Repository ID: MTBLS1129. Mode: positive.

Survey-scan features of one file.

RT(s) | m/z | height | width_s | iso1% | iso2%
247 | 558.013 | 6.9e4 | 3 | 122 | -
247 | 559.168 | 6.5e4 | 2 | 71 | -
247 | 837.019 | 5.7e4 | 2 | 147 | -
247 | 555.669 | 5.6e4 | 2 | - | -
247 | 673.427 | 1.7e5 | 2 | - | -
247 | 683.222 | 1.6e5 | 2 | 63 | -
247 | 673.627 | 1.6e5 | 2 | - | -
247 | 571.698 | 1.3e5 | 2 | - | -
247 | 564.850 | 1.2e5 | 2 | 116 | -
247 | 674.215 | 1.2e5 | 2 | 61 | -
247 | 565.678 | 1.0e5 | 2 | 97 | -
247 | 562.179 | 8.7e4 | 2 | - | -
247 | 673.226 | 8.7e4 | 2 | - | -
247 | 566.675 | 8.3e4 | 2 | 45 | -
247 | 682.030 | 8.3e4 | 2 | - | -
247 | 566.183 | 8.1e4 | 2 | - | -
247 | 565.355 | 8.1e4 | 3 | - | -
247 | 682.633 | 7.6e4 | 2 | - | -
247 | 568.687 | 7.5e4 | 2 | - | -
247 | 564.030 | 7.4e4 | 2 | 116 | -
247 | 849.514 | 6.6e4 | 2 | 58 | -
247 | 561.528 | 5.7e4 | 2 | - | -
247 | 572.354 | 1.8e5 | 2 | 57 | -
247 | 573.186 | 1.5e5 | 2 | - | -
247 | 682.229 | 1.5e5 | 2 | - | -
247 | 682.431 | 1.5e5 | 2 | - | -
247 | 683.423 | 1.4e5 | 2 | 62 | -
247 | 572.188 | 1.4e5 | 2 | 104 | -
247 | 571.532 | 1.3e5 | 2 | 37 | -
247 | 580.519 | 1.2e5 | 2 | 34 | -
247 | 692.226 | 1.2e5 | 3 | 60 | -
247 | 683.021 | 1.1e5 | 2 | - | -
247 | 573.018 | 9.3e4 | 2 | 110 | -
247 | 569.518 | 8.5e4 | 2 | - | -
247 | 569.684 | 8.3e4 | 2 | - | -
247 | 848.274 | 7.6e4 | 2 | 61 | -
247 | 683.621 | 7.3e4 | 2 | 54 | -
247 | 684.015 | 6.6e4 | 2 | - | -
247 | 573.518 | 6.6e4 | 2 | - | -
247 | 571.362 | 6.1e4 | 2 | 91 | -
247 | 860.523 | 6.0e4 | 2 | 62 | -
248 | 579.693 | 2.0e5 | 2 | - | -
248 | 579.859 | 1.6e5 | 2 | 39 | -
248 | 692.026 | 1.5e5 | 2 | 56 | -
248 | 691.037 | 1.3e5 | 2 | - | -
248 | 579.040 | 1.2e5 | 2 | - | -
248 | 580.035 | 1.1e5 | 3 | - | -
248 | 691.827 | 1.0e5 | 2 | 60 | -
248 | 580.354 | 9.4e4 | 2 | 138 | -
248 | 578.872 | 9.3e4 | 2 | 82 | -
248 | 576.856 | 8.1e4 | 2 | 68 | -
248 | 859.287 | 7.8e4 | 2 | 53 | -
248 | 692.426 | 7.8e4 | 3 | 56 | -
248 | 576.689 | 7.7e4 | 3 | 98 | -
248 | 701.231 | 7.3e4 | 2 | 47 | -
248 | 576.038 | 6.9e4 | 3 | 42 | -
248 | 691.439 | 6.9e4 | 2 | - | -
248 | 580.193 | 6.8e4 | 2 | - | -
248 | 690.835 | 6.8e4 | 2 | - | -
248 | 577.682 | 6.5e4 | 2 | - | -
248 | 699.643 | 6.2e4 | 2 | - | -
248 | 587.035 | 2.0e5 | 2 | - | -
248 | 586.206 | 1.4e5 | 2 | 73 | -
248 | 700.830 | 1.3e5 | 2 | 59 | -
248 | 586.866 | 1.3e5 | 2 | 148 | -
248 | 699.843 | 1.2e5 | 2 | - | -
248 | 587.859 | 1.2e5 | 2 | 74 | -
248 | 700.042 | 1.2e5 | 2 | - | -
248 | 691.236 | 1.2e5 | 3 | - | -
248 | 701.033 | 1.1e5 | 2 | 59 | -
248 | 586.043 | 9.8e4 | 2 | 93 | -
248 | 587.364 | 9.6e4 | 3 | 123 | -
248 | 584.192 | 9.4e4 | 2 | - | -
248 | 700.633 | 8.6e4 | 2 | 57 | -
248 | 588.686 | 8.0e4 | 2 | 48 | -
248 | 590.699 | 7.1e4 | 2 | - | -
248 | 700.241 | 6.9e4 | 2 | - | -
248 | 870.292 | 6.6e4 | 2 | 58 | -
248 | 581.189 | 5.8e4 | 3 | - | -
248 | 584.024 | 5.7e4 | 3 | 97 | -
248 | 590.870 | 5.6e4 | 2 | - | -
248 | 594.370 | 1.9e5 | 2 | 67 | -
248 | 593.547 | 1.5e5 | 2 | 40 | -
248 | 595.198 | 1.5e5 | 2 | - | -
248 | 594.204 | 1.5e5 | 2 | 118 | -
248 | 593.714 | 1.3e5 | 2 | - | -
248 | 709.640 | 1.2e5 | 2 | - | -
248 | 708.647 | 1.2e5 | 2 | - | -
248 | 602.045 | 1.1e5 | 2 | 32 | -
248 | 708.847 | 1.1e5 | 2 | - | -
248 | 709.439 | 7.9e4 | 3 | 68 | -
248 | 710.833 | 7.3e4 | 2 | - | -
248 | 593.878 | 6.9e4 | 2 | - | -
248 | 709.045 | 6.6e4 | 2 | - | -
248 | 881.299 | 6.3e4 | 2 | 58 | -
248 | 710.040 | 6.0e4 | 2 | - | -
248 | 708.444 | 5.4e4 | 2 | - | -
248 | 601.706 | 2.2e5 | 2 | 61 | 19
248 | 601.053 | 1.4e5 | 2 | - | -
248 | 601.543 | 1.3e5 | 2 | 136 | -
248 | 718.445 | 1.3e5 | 2 | - | -
248 | 600.883 | 1.2e5 | 2 | 73 | -
248 | 717.448 | 1.0e5 | 2 | - | -
248 | 718.644 | 1.0e5 | 2 | 51 | -
248 | 709.838 | 1.0e5 | 2 | - | -
248 | 717.654 | 9.9e4 | 2 | - | -
248 | 602.369 | 8.0e4 | 2 | 169 | -
248 | 600.713 | 7.9e4 | 2 | 107 | -
248 | 718.248 | 7.8e4 | 3 | - | -
248 | 717.852 | 7.3e4 | 2 | - | -
248 | 596.192 | 7.2e4 | 1 | 38 | -
248 | 710.633 | 6.8e4 | 2 | - | -
248 | 598.868 | 6.5e4 | 2 | 77 | -
248 | 598.700 | 6.4e4 | 2 | 104 | -
248 | 591.364 | 6.4e4 | 3 | 126 | -
248 | 598.049 | 5.9e4 | 2 | - | -
248 | 718.842 | 5.7e4 | 2 | - | -
248 | 892.304 | 5.6e4 | 2 | 67 | -
249 | 609.046 | 2.1e5 | 2 | 57 | -
249 | 608.219 | 1.3e5 | 2 | 80 | -
249 | 608.880 | 1.2e5 | 2 | 145 | -
249 | 609.380 | 1.1e5 | 2 | 121 | -
249 | 609.704 | 9.5e4 | 3 | 123 | -
249 | 726.454 | 9.3e4 | 3 | - | -
249 | 727.247 | 9.2e4 | 3 | - | -
249 | 608.057 | 8.7e4 | 2 | 133 | -
249 | 610.205 | 7.8e4 | 2 | 82 | -
249 | 727.448 | 7.8e4 | 2 | - | -
249 | 605.557 | 7.6e4 | 2 | 56 | -
249 | 719.436 | 6.4e4 | 2 | - | -
249 | 727.050 | 6.1e4 | 3 | - | -
249 | 616.383 | 1.7e5 | 2 | 71 | -
249 | 615.562 | 1.4e5 | 2 | 46 | -
249 | 617.212 | 1.3e5 | 2 | 40 | 28
249 | 617.378 | 9.3e4 | 2 | - | -
249 | 726.255 | 8.4e4 | 2 | - | -
249 | 735.263 | 7.9e4 | 2 | - | -
249 | 736.055 | 7.9e4 | 2 | - | -
249 | 735.061 | 7.5e4 | 2 | - | -
249 | 615.892 | 7.5e4 | 2 | - | -
249 | 612.719 | 6.9e4 | 2 | 68 | -
249 | 736.452 | 5.4e4 | 2 | 53 | -
249 | 623.725 | 1.8e5 | 2 | 58 | -
249 | 623.063 | 1.4e5 | 2 | - | -
249 | 616.218 | 1.3e5 | 2 | 124 | -
249 | 736.255 | 7.4e4 | 2 | - | -
249 | 617.061 | 7.2e4 | 2 | - | -
249 | 745.059 | 7.0e4 | 2 | 60 | -
249 | 624.382 | 6.8e4 | 3 | 164 | -
249 | 744.069 | 6.8e4 | 2 | - | -
249 | 743.867 | 6.4e4 | 3 | - | -
249 | 620.064 | 5.9e4 | 2 | 70 | -
249 | 735.855 | 5.8e4 | 2 | 49 | -
250 | 615.724 | 1.4e5 | 2 | - | -
250 | 623.554 | 1.1e5 | 3 | 125 | -
250 | 630.234 | 1.1e5 | 2 | 85 | -
250 | 622.895 | 9.1e4 | 2 | 92 | -
250 | 631.889 | 8.4e4 | 2 | 77 | -
250 | 622.726 | 7.0e4 | 2 | 120 | -
250 | 744.858 | 6.9e4 | 2 | 73 | -
250 | 753.666 | 6.5e4 | 2 | - | -
250 | 752.875 | 6.3e4 | 2 | - | -
250 | 753.863 | 5.8e4 | 3 | 64 | -
250 | 752.676 | 5.8e4 | 2 | - | -
250 | 627.566 | 5.6e4 | 2 | - | -
250 | 638.397 | 1.2e5 | 3 | 74 | -
250 | 637.572 | 9.5e4 | 2 | 60 | -
250 | 638.230 | 9.3e4 | 2 | 122 | -
250 | 637.737 | 9.2e4 | 2 | 61 | -
250 | 630.893 | 7.9e4 | 3 | 170 | -
250 | 631.716 | 7.2e4 | 3 | 119 | -
250 | 762.672 | 6.3e4 | 2 | - | -
250 | 761.473 | 5.7e4 | 2 | - | -
250 | 630.070 | 5.6e4 | 2 | 161 | -
250 | 645.735 | 1.1e5 | 3 | 66 | -
250 | 639.225 | 9.4e4 | 2 | - | -
250 | 646.729 | 7.5e4 | 2 | - | -
250 | 644.907 | 6.4e4 | 2 | 83 | -
250 | 762.471 | 5.8e4 | 2 | - | -
251 | 653.073 | 1.0e5 | 2 | 58 | -
251 | 645.079 | 8.7e4 | 2 | - | -
251 | 645.568 | 7.0e4 | 2 | 132 | -
251 | 652.249 | 6.1e4 | 2 | 100 | -
251 | 653.405 | 5.7e4 | 2 | 89 | -
251 | 563.062 | 5.5e4 | 2 | - | -
251 | 568.784 | 7.3e4 | 3 | - | -
251 | 659.754 | 6.9e4 | 2 | 62 | -
251 | 660.412 | 6.8e4 | 2 | 85 | -
251 | 667.744 | 6.8e4 | 3 | 45 | -
251 | 659.587 | 6.6e4 | 2 | 64 | -
251 | 661.236 | 5.8e4 | 2 | 64 | -
251 | 568.932 | 5.7e4 | 2 | - | -
251 | 660.244 | 5.5e4 | 2 | 135 | -
251 | 667.091 | 6.3e4 | 2 | - | -
251 | 575.785 | 6.2e4 | 2 | - | -
251 | 568.641 | 6.0e4 | 3 | - | -
251 | 574.932 | 5.8e4 | 2 | - | -
251 | 575.639 | 5.8e4 | 2 | - | -
251 | 575.077 | 5.7e4 | 2 | - | -
252 | 593.945 | 5.6e4 | 2 | 38 | -
256 | 435.167 | 1.6e5 | 3 | 17 | 49
256 | 246.244 | 1.1e5 | 2 | - | -
256 | 187.127 | 9.6e4 | 3 | 9 | -
262 | 716.456 | 6.6e4 | 2 | 34 | 8
264 | 261.110 | 9.1e4 | 3 | 12 | -
271 | 214.920 | 7.8e5 | 1 | 4 | -
271 | 84.960 | 7.5e5 | 1 | - | -
279 | 158.154 | 8.7e4 | 3 | 8 | -
294 | 274.273 | 3.8e5 | 3 | 14 | 1
297 | 290.269 | 7.0e4 | 3 | 16 | -
298 | 616.177 | 1.5e5 | 3 | 28 | 5
301 | 214.920 | 8.7e5 | 1 | 4 | -
301 | 84.960 | 7.5e5 | 1 | - | -
306 | 491.228 | 5.4e4 | 2 | 21 | 51
307 | 242.285 | 2.0e5 | 3 | 13 | -
327 | 459.245 | 7.2e5 | 3 | 20 | -
327 | 475.221 | 1.6e5 | 3 | 18 | 6
329 | 413.337 | 5.7e4 | 3 | 20 | 3
331 | 214.920 | 7.5e5 | 1 | 4 | -
331 | 84.960 | 6.6e5 | 1 | - | -
332 | 125.987 | 1.7e5 | 106 | - | -
337 | 354.284 | 8.5e4 | 3 | 15 | 2
337 | 359.239 | 6.8e4 | 3 | 14 | 3
337 | 337.105 | 2.2e5 | 3 | 15 | -
337 | 468.310 | 2.0e5 | 2 | 18 | 2
344 | 282.281 | 4.8e5 | 3 | 15 | -
344 | 289.143 | 7.2e4 | 3 | 12 | -
346 | 452.278 | 8.8e4 | 3 | 17 | -
348 | 266.638 | 7.8e4 | 4 | 23 | -
348 | 494.326 | 4.6e5 | 3 | 18 | 2
349 | 372.310 | 6.9e4 | 3 | 18 | -
351 | 299.221 | 1.3e5 | 3 | 12 | 2
354 | 520.341 | 1.5e5 | 3 | 21 | 3
357 | 482.324 | 1.3e5 | 3 | 21 | 3
359 | 568.338 | 7.3e4 | 3 | 28 | -
360 | 478.294 | 2.7e5 | 3 | 19 | 2
360 | 502.294 | 8.6e4 | 3 | 21 | -
361 | 214.920 | 8.2e5 | 1 | 4 | -
361 | 84.960 | 6.7e5 | 1 | - | -
361 | 542.322 | 3.3e5 | 2 | 23 | -
361 | 520.341 | 2.3e6 | 3 | 20 | 2
361 | 279.650 | 3.0e5 | 3 | 25 | -
361 | 544.340 | 2.5e5 | 3 | 22 | 3
361 | 104.107 | 1.1e5 | 4 | 4 | -
361 | 520.571 | 8.8e4 | 3 | 16 | -
361 | 604.293 | 5.9e4 | 3 | 25 | 5
368 | 424.342 | 9.1e4 | 3 | 21 | 3
370 | 496.339 | 1.1e6 | 3 | 17 | 2
370 | 518.322 | 1.8e5 | 2 | 17 | -
370 | 104.106 | 7.2e4 | 4 | 5 | -
370 | 267.648 | 1.5e5 | 3 | 22 | -
375 | 478.322 | 6.5e4 | 3 | 27 | -
376 | 269.210 | 1.3e5 | 3 | 11 | -
376 | 546.356 | 8.3e4 | 3 | 24 | 4
376 | 752.515 | 8.3e4 | 3 | 33 | 7
376 | 313.236 | 3.6e5 | 2 | 13 | 1
376 | 357.261 | 5.8e4 | 2 | 15 | -
377 | 454.295 | 1.9e6 | 3 | 16 | 2
377 | 708.487 | 1.9e5 | 3 | 31 | 6
377 | 476.274 | 1.7e5 | 3 | 16 | -
377 | 436.282 | 1.6e5 | 3 | 17 | 2
377 | 246.623 | 1.5e5 | 2 | 20 | -
377 | 492.240 | 9.7e4 | 2 | 15 | -
377 | 454.509 | 8.6e4 | 3 | 7 | -
377 | 449.198 | 7.6e4 | 2 | 14 | 3
377 | 664.462 | 2.4e5 | 3 | 28 | 6
378 | 494.290 | 1.8e5 | 2 | 46 | -
378 | 669.418 | 6.5e4 | 3 | 28 | 5
378 | 496.347 | 6.1e6 | 4 | - | -
379 | 497.346 | 3.5e6 | 4 | 18 | 3
379 | 518.322 | 2.0e6 | 4 | 20 | -
379 | 267.648 | 1.6e6 | 4 | 23 | -
379 | 515.316 | 9.9e5 | 3 | 49 | -
379 | 496.567 | 9.1e5 | 3 | 22 | -
379 | 991.667 | 5.8e5 | 2 | 47 | 11
379 | 496.741 | 3.8e5 | 3 | 33 | -
379 | 496.854 | 2.9e5 | 3 | - | -
379 | 580.292 | 2.5e5 | 4 | - | -
379 | 762.979 | 2.3e5 | 2 | 80 | -
379 | 599.439 | 2.3e5 | 2 | 23 | 3
379 | 478.330 | 2.2e5 | 3 | 19 | -
379 | 497.854 | 2.0e5 | 3 | - | -
379 | 497.963 | 1.5e5 | 3 | - | -
379 | 507.322 | 9.9e4 | 3 | 60 | -
379 | 496.969 | 5.5e4 | 3 | - | -
379 | 498.109 | 5.5e4 | 2 | - | -
379 | 534.291 | 1.5e5 | 4 | 20 | 6
379 | 459.250 | 9.5e4 | 4 | 18 | 3
379 | 276.654 | 8.2e4 | 5 | - | -
379 | 625.393 | 7.4e4 | 3 | 26 | 5
379 | 620.435 | 3.2e5 | 4 | 25 | 4
379 | 518.555 | 9.1e4 | 4 | - | -
379 | 339.291 | 6.0e4 | 3 | 19 | -
380 | 480.310 | 8.3e4 | 3 | 20 | 3
380 | 576.409 | 4.3e5 | 3 | 23 | 3
380 | 581.367 | 9.1e4 | 3 | 24 | 4
381 | 522.355 | 4.4e5 | 3 | 18 | -
381 | 544.337 | 7.4e4 | 2 | 19 | -
381 | 280.657 | 5.5e4 | 2 | - | -
381 | 532.386 | 4.2e5 | 3 | 21 | -
381 | 104.106 | 1.1e5 | 7 | 4 | -
381 | 537.341 | 1.1e5 | 4 | 23 | 3
382 | 488.357 | 2.8e5 | 3 | 20 | 3
382 | 493.312 | 1.9e5 | 3 | 20 | 3
382 | 421.233 | 5.5e4 | 3 | - | -
382 | 400.343 | 6.8e5 | 3 | 18 | -
382 | 444.332 | 1.4e5 | 3 | 19 | 3
383 | 449.289 | 2.0e5 | 3 | 20 | 3
383 | 405.261 | 2.1e5 | 3 | 16 | 2
383 | 361.235 | 1.3e5 | 3 | 17 | 3
384 | 125.987 | 1.1e5 | 6 | 3 | -
386 | 518.257 | 1.5e5 | 3 | 16 | -
386 | 480.310 | 3.2e6 | 3 | 22 | 2
386 | 502.292 | 2.9e5 | 3 | 18 | -
386 | 259.634 | 2.2e5 | 3 | - | -
386 | 475.212 | 1.8e5 | 3 | - | -
386 | 480.530 | 1.6e5 | 3 | 20 | -
386 | 499.285 | 8.6e4 | 1 | - | -
386 | 480.705 | 6.0e4 | 3 | - | -
387 | 462.298 | 2.0e5 | 3 | 18 | 2
387 | 339.291 | 1.7e5 | 3 | 17 | 2
387 | 544.337 | 1.4e6 | 5 | 22 | 3
387 | 520.308 | 1.1e5 | 3 | 47 | -
387 | 544.576 | 5.7e4 | 5 | 3 | -
388 | 478.277 | 7.8e4 | 3 | 41 | -
388 | 560.312 | 7.7e4 | 5 | 19 | 7
388 | 280.657 | 5.0e5 | 4 | 24 | -
388 | 522.589 | 4.5e5 | 3 | 19 | -
388 | 522.771 | 1.4e5 | 3 | 39 | -
388 | 522.884 | 1.0e5 | 3 | - | -
388 | 541.329 | 8.2e4 | 3 | 52 | -
388 | 523.885 | 6.7e4 | 3 | - | -
388 | 606.307 | 6.3e4 | 5 | 23 | -
388 | 522.359 | 5.0e6 | 4 | 53 | 6
389 | 438.301 | 4.3e6 | 4 | 27 | 5
389 | 426.359 | 6.3e5 | 3 | 20 | 2
389 | 482.362 | 5.2e5 | 3 | 18 | 2
389 | 460.281 | 3.1e5 | 4 | 15 | -
389 | 438.511 | 2.7e5 | 4 | 21 | -
389 | 499.302 | 2.0e5 | 2 | 46 | -
389 | 433.203 | 1.3e5 | 4 | 16 | -
389 | 438.678 | 1.1e5 | 4 | 40 | -
389 | 504.344 | 9.9e4 | 4 | 20 | -
389 | 457.270 | 8.1e4 | 3 | 45 | -
389 | 266.284 | 6.8e4 | 3 | 17 | -
389 | 438.786 | 6.3e4 | 3 | 46 | -
389 | 238.627 | 2.1e5 | 3 | 21 | -
389 | 476.247 | 1.2e5 | 3 | 17 | -
391 | 214.920 | 8.2e5 | 1 | - | -
391 | 84.960 | 7.2e5 | 1 | - | -
391 | 502.310 | 6.3e4 | 2 | - | -
393 | 383.206 | 2.1e5 | 3 | 14 | 2
397 | 464.315 | 1.6e6 | 4 | 19 | 4
397 | 486.293 | 1.0e5 | 4 | 18 | -
397 | 459.219 | 8.2e4 | 4 | 17 | -
397 | 464.531 | 7.5e4 | 4 | 8 | -
398 | 251.636 | 8.0e4 | 4 | 23 | -
398 | 502.260 | 5.9e4 | 3 | 18 | -
398 | 508.377 | 1.5e5 | 3 | 21 | -
398 | 548.369 | 2.1e5 | 3 | 23 | 3
398 | 570.352 | 5.9e4 | 3 | 25 | 5
399 | 358.368 | 1.6e5 | 3 | 19 | 3
399 | 468.310 | 1.1e5 | 3 | 16 | 2
400 | 368.352 | 6.3e4 | 3 | 19 | 3
401 | 510.354 | 3.2e5 | 3 | 20 | 2
402 | 327.252 | 5.2e5 | 3 | 13 | 1
402 | 283.223 | 1.8e5 | 3 | 13 | 1
404 | 452.313 | 1.3e5 | 4 | 17 | -
408 | 490.327 | 6.7e4 | 3 | 21 | 4
409 | 125.987 | 9.8e4 | 30 | - | -
411 | 452.313 | 2.9e5 | 3 | 17 | 4
412 | 428.373 | 5.8e5 | 3 | 20 | 3
413 | 341.306 | 9.8e4 | 3 | 19 | -
413 | 482.323 | 1.5e5 | 3 | 19 | 3
414 | 524.372 | 2.5e5 | 3 | 21 | 3
415 | 454.387 | 1.0e5 | 3 | 23 | 3
420 | 425.215 | 1.3e5 | 3 | 17 | -
421 | 214.920 | 8.0e5 | 2 | - | -
421 | 84.960 | 6.5e5 | 1 | - | -
421 | 782.565 | 8.8e4 | 2 | 39 | -
421 | 725.554 | 8.7e4 | 2 | 35 | 13
421 | 520.272 | 1.5e5 | 3 | 17 | -
422 | 504.307 | 7.5e5 | 3 | 17 | -
422 | 464.315 | 5.1e5 | 3 | 18 | 2
422 | 341.307 | 3.6e5 | 3 | 16 | -
422 | 482.549 | 2.7e5 | 3 | 24 | -
422 | 260.641 | 2.4e5 | 4 | 23 | -
422 | 501.298 | 1.6e5 | 3 | 46 | -
422 | 482.724 | 1.1e5 | 4 | - | -
422 | 477.230 | 1.1e5 | 3 | 16 | -
422 | 482.834 | 8.2e4 | 3 | 41 | -
422 | 482.326 | 4.0e6 | 4 | 33 | 4
423 | 522.322 | 1.9e5 | 3 | 48 | -
423 | 524.375 | 5.0e6 | 5 | - | -
423 | 525.376 | 2.8e6 | 3 | 12 | 2
423 | 524.604 | 4.9e5 | 3 | 19 | -
423 | 524.787 | 1.8e5 | 3 | 41 | -
423 | 524.902 | 1.5e5 | 3 | - | -
423 | 525.901 | 9.2e4 | 3 | - | -
423 | 506.359 | 6.7e4 | 3 | 24 | 4
